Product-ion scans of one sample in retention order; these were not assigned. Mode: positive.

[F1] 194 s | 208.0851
strong (>30%): 125.0929 127.0176 145.0265 149.0612 161.0986 171.0238 171.1149 177.0584 179.0834 189.1149 196.0794 205.0101 205.0642 208.0849

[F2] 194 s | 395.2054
strong (>30%): 395.2002
medium (5-30%): 171.1149 177.1034 195.0865 207.0999 212.8958 222.1588 229.1527 238.0990 273.1031 376.1194 376.2235 379.3547 392.9355

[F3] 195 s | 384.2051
strong (>30%): 384.2008
medium (5-30%): 95.0858 130.9797 131.0685 154.0511 167.0341 185.0463 191.9766 195.1170 210.1133 211.0936 216.0941 254.1441 327.2110

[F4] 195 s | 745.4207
strong (>30%): 745.4147
medium (5-30%): 159.0729 339.1368 435.2558 499.2056 504.6640 546.3134 592.1232 644.6357 666.0394 669.5498 712.0593 727.7641 742.8757

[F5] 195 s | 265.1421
strong (>30%): 205.0830 217.1186 265.1400
medium (5-30%): 76.9456 145.0624 180.0482 181.0558 190.0579 205.0557 217.0922 247.1415 249.0399 263.0833 263.1156

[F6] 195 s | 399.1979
strong (>30%): 211.0949
medium (5-30%): 153.0455 177.0981 181.1227 212.1072 230.1202 292.0640 307.0889 307.1342 331.1304 334.7485 339.2393 357.1521 397.1945

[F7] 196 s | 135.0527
strong (>30%): 135.0503
medium (5-30%): 107.0865 125.0328

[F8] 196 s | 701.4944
strong (>30%): 701.4948
medium (5-30%): 168.0690 174.0963 199.0792 238.0591 267.0955 348.2365 409.2538 426.2079 513.2430 577.7267 599.2832 620.2089 671.8265

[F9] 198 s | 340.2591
strong (>30%): 93.0718 107.0433 114.0923 147.1032 165.0530 225.0734 228.1587 249.0931 255.0516 263.1639 285.1342 304.1542 331.2495 340.2611

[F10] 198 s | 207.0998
strong (>30%): 207.0990
medium (5-30%): 125.9908 144.0007 151.0761 161.0582 173.1345

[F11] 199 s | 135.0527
strong (>30%): 135.0537
medium (5-30%): 135.0810

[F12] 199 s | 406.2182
strong (>30%): 406.2151
medium (5-30%): 89.0661 90.0630 132.0836 164.1064 166.0818 173.0978 197.1168 233.2139 244.0992 281.1783 376.6903 387.1760 403.8759

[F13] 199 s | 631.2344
strong (>30%): 631.2370
medium (5-30%): 151.0443 293.9158 301.1050 303.1319 320.2017 387.1652 400.1554 504.8113 543.6760 553.2290 616.7562 620.2631 629.3183

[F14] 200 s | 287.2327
strong (>30%): 184.1700 185.1689
medium (5-30%): 96.0425 108.0540 131.0845 131.9558 132.0015 163.0458 170.9798 223.1146 231.0657 262.9480 267.0891 287.2290

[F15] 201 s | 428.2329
strong (>30%): 428.2317
medium (5-30%): 91.0738 156.0323 183.0040 207.1430 238.1483 250.7346 275.0889 293.0371 356.2283 373.2554 410.2686 419.1385 425.7197

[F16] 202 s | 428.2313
strong (>30%): 428.2329
medium (5-30%): 89.0631 164.0608 172.0347 181.0587 196.0797 226.0984 249.1594 294.1653 323.2379 355.9357 371.7202 413.2553 417.2286

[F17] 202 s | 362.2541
strong (>30%): 123.1166 145.1033 146.0872 163.0818 167.0420 173.0815 181.1256 243.1621 251.1996 290.9912 293.1632 312.3465 326.2301 327.2321

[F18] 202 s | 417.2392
strong (>30%): 86.0508 144.0796 168.0774 205.1337 214.1399 221.1405 233.0799 233.1054 238.1269 255.1283 325.1072 357.2202 388.2741 417.2387

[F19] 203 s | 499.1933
strong (>30%): 499.1960
medium (5-30%): 89.0618 158.9953 313.0939 395.1112 496.1862 496.6914
weak (<5%): 136.0725 247.0354 349.0798 371.1173 483.6954 484.0760 496.9734

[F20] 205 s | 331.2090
strong (>30%): 331.2099
medium (5-30%): 86.0931 114.0923 144.0676 159.0678 190.1260 209.9489 216.1320 250.1538 261.8365 288.8641 313.3381 325.2179 329.1905

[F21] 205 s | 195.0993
strong (>30%): 135.0535 195.0980
medium (5-30%): 76.9439 118.0974 136.0684 136.9437 137.0753 172.1676 177.1590

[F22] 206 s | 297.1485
strong (>30%): 170.0810 195.0781 199.0742 207.1486 211.0753 223.0795 237.0938 255.1025 261.1275 267.0824 279.1360 280.1433 295.1497
medium (5-30%): 225.0901

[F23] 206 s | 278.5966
strong (>30%): 158.9967 267.0872
medium (5-30%): 165.0545 189.8221 196.0571 197.1028 200.0344 222.0699 223.0697 228.0732 233.0971 249.0775 255.9609 258.0801

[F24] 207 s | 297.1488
strong (>30%): 99.0808 161.1592 181.0719 191.0848 211.0730 225.0825 237.0925 237.1272 251.1060 261.1868 279.1360 295.1689 295.2973 297.1485

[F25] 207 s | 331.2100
strong (>30%): 331.2082
medium (5-30%): 86.0968 147.1154 155.0847 193.0902 198.7987 203.1067 210.0326 211.0629 227.1071 227.9922 236.1451 261.8335 329.1953

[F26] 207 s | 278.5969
strong (>30%): 139.1130 168.0536 228.0763 267.0877
medium (5-30%): 195.0653 204.1426 223.0779 242.1549 259.1532 260.1464 262.1487 263.9745 267.1126 269.0787

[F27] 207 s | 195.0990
strong (>30%): 182.0983 195.0994
medium (5-30%): 135.1159 145.8708 149.0176 167.1344 185.1465

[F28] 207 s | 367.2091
strong (>30%): 367.2083
medium (5-30%): 95.0859 140.1227 152.9866 188.1053 225.1094 249.1404 251.1208 266.0596 309.1948 349.1825 357.2349 365.1639 365.1975

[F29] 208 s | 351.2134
strong (>30%): 333.2064 349.1992 351.2141
medium (5-30%): 135.0488 155.1095 181.0478 185.0436 209.0739 223.1234 262.0746 306.0826 326.1046 347.9063 349.1662

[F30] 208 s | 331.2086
strong (>30%): 331.2099
medium (5-30%): 142.0575 151.0762 165.0684 188.1243 216.1276 246.1076 248.0490 251.1566 262.1679 273.1031 311.1857 315.1414 329.1918

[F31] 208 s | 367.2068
strong (>30%): 365.1919 367.2087
medium (5-30%): 153.0898 185.0950 199.1493 217.1333 223.1441 251.1189 264.1651 313.1340 332.1663 347.1795 359.1319 365.1303

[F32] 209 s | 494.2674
strong (>30%): 494.2673
medium (5-30%): 98.0428 109.0341 175.0923 262.0166 285.1678 308.0306 364.6786 394.1310 434.8907 437.7240 471.1492 478.7299 483.2741

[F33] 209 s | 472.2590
strong (>30%): 466.0903 472.2534
medium (5-30%): 102.0662 108.0829 146.0943 221.1403 289.1076 323.1875 337.1728 375.1210 414.9507 441.4185 452.2060 469.1568

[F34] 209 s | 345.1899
strong (>30%): 98.0586 121.0814 132.0951 139.0770 143.0953 154.0511 157.0949 187.0647 217.1186 221.0811 273.1749 322.0979 325.1140 345.1891

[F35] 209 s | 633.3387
strong (>30%): 249.1243 323.1482 351.0331 360.2068 450.4863 453.1158 496.5695 515.3132 529.3127 544.5391 629.4808 630.3279 631.3284 633.3363

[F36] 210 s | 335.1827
strong (>30%): 335.1832
medium (5-30%): 78.0452 107.0516 127.0699 130.0527 161.0103 223.1285 233.0683 241.0822 267.1150 273.1525 313.1482 332.8845 333.1708

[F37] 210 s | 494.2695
strong (>30%): 210.1191 494.2690
medium (5-30%): 129.1018 141.1629 148.0577 177.1213 188.1053 193.0971 254.1442 308.1809 391.9742 471.2098 491.6756 492.2516

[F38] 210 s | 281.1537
strong (>30%): 97.0959 111.1145 112.8699 151.0933 184.0952 190.9776 210.0643 211.0740 211.0954 219.1396 225.0912 235.1590 238.0975 279.1180

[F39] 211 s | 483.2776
strong (>30%): 89.0542 120.0768 131.0708 134.0891 156.1590 193.1717 294.0627 296.1708 324.1788 337.1072 392.6794 440.3120 454.8279 481.2897

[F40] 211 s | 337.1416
strong (>30%): 321.2041 335.1841 337.1418
medium (5-30%): 115.0738 123.1165 199.0674 199.1241 209.0768 213.1107 243.1370 247.1666 253.1401 300.0753 335.2510

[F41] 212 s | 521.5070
strong (>30%): 116.0788 127.0984 150.9711 202.1187 215.1538 269.0559 312.0897 338.1743 402.2271 432.2735 458.2105 475.2074 506.2292 507.4979

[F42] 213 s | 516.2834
strong (>30%): 516.2845
medium (5-30%): 89.0577 111.0746 133.0877 177.1161 181.0477 185.0788 243.1493 342.9198 365.2447 401.0830 470.2214 505.3031 513.9722

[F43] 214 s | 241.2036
strong (>30%): 241.2032
medium (5-30%): 81.0717 113.1023 123.1175 135.1181 174.0989 179.0834 188.0561 201.1216 202.1100 209.1227 211.0685 219.1159 223.1294

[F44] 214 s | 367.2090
strong (>30%): 133.0064 195.1198 209.1399 234.1078 265.1324 365.1920 367.2068
medium (5-30%): 103.0461 114.0902 133.0844 190.9335 194.1070 277.2866 291.1604

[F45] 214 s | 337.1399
strong (>30%): 95.0800 113.0622 151.0981 212.0984 220.1387 221.0840 261.8395 335.1826 337.1382
medium (5-30%): 187.1353 202.1072 225.1079 245.1537 275.1645

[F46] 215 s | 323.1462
strong (>30%): 100.9591 104.0540 177.0849 188.8287 199.0987 207.0970 218.1073 283.0357 298.0870 319.0602 321.1705 323.1444
medium (5-30%): 119.0828 143.0905

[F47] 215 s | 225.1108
strong (>30%): 127.1140 172.8389 225.1087
medium (5-30%): 98.9943 131.0798 141.9602 153.0996 169.9668 178.0840 184.9594 207.0999 207.1339 209.1370 214.0872

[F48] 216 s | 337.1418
strong (>30%): 133.0982 184.1086 198.0813 203.1065 223.0727 225.1130 244.1364 256.1168 277.1442 291.6833 305.0741 311.0889 322.2141 328.1259

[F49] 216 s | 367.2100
strong (>30%): 157.0898 165.0938 181.0931 182.0257 184.0762 195.0503 231.0322 241.2148 277.0912 349.1904 358.1411 363.0092 365.1866 367.2087

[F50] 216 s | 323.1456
strong (>30%): 121.0376 123.0789 123.1120 154.1226 167.0006 177.0928 195.0031 217.1331 267.0595 267.1636 270.0385 297.8466 317.0951 323.1459

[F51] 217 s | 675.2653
strong (>30%): 151.0388 181.0499 253.0702 313.0913 327.1575
medium (5-30%): 89.0579 108.0167 120.0026 133.0884 152.0435 366.0964 445.0443 594.5790 673.6779

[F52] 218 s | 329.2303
strong (>30%): 329.2284
medium (5-30%): 145.1090 152.0775 171.1200 171.1616 173.0925 178.0681 189.0829 219.1394 241.1962 297.0816 303.2045 320.9957 327.1503

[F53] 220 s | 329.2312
strong (>30%): 329.2283
medium (5-30%): 111.0600 161.0936 165.0888 171.1123 183.0335 230.0565 259.0728 277.0998 283.1161 287.1731 298.1421 321.1456 327.1802

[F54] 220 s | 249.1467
strong (>30%): 80.0201 84.0769 93.0642 127.0065 135.0858 136.0755 167.1112 204.1340 207.1458 212.0696 216.0970 228.0582 245.1383 249.1440

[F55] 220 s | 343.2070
strong (>30%): 181.0512 343.2070
medium (5-30%): 85.0628 117.8662 123.9410 136.0886 174.0753 177.0902 224.0870 225.0795 259.0952 287.2068 315.6661 317.1111

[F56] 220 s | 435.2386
strong (>30%): 107.0488 131.0516 169.0606 184.0925 203.0698 213.1319 261.9104 305.1576 307.1730 308.1712 347.2018 361.1821 410.8810 417.2917

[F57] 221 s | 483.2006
strong (>30%): 483.2025
medium (5-30%): 213.1573 256.9198 317.1176 325.1424 329.0818 336.7094 416.9183 441.1478 444.2104 457.2235 469.5536 481.1762 481.4040

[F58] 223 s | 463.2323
strong (>30%): 107.0466 211.0743 281.1527 283.1663
medium (5-30%): 137.0928 207.0800 225.0881 283.2167 289.1179 305.1995 307.1652 319.1632 337.1511 350.1779

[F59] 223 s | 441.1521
strong (>30%): 159.0805 165.0557 250.1555 293.1650 313.0919 316.0975 331.1855 334.7415 365.1689 418.1211 422.0548 438.1821 439.2503 441.1461

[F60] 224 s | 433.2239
strong (>30%): 131.0493 203.0651 307.1685 308.1803 349.1793 431.2249
medium (5-30%): 107.0499 149.0711 173.1046 187.1129 384.2207 417.2257 420.4549 431.2702

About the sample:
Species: Homo sapiens
Mass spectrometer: maXis
Material: hand skin swab
Clinical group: healthy
Extract: ethanol-water (1:1)
Method: C18 reverse phase, ESI positive, maXis
Dataset: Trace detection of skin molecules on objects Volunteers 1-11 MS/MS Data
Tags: proteomics
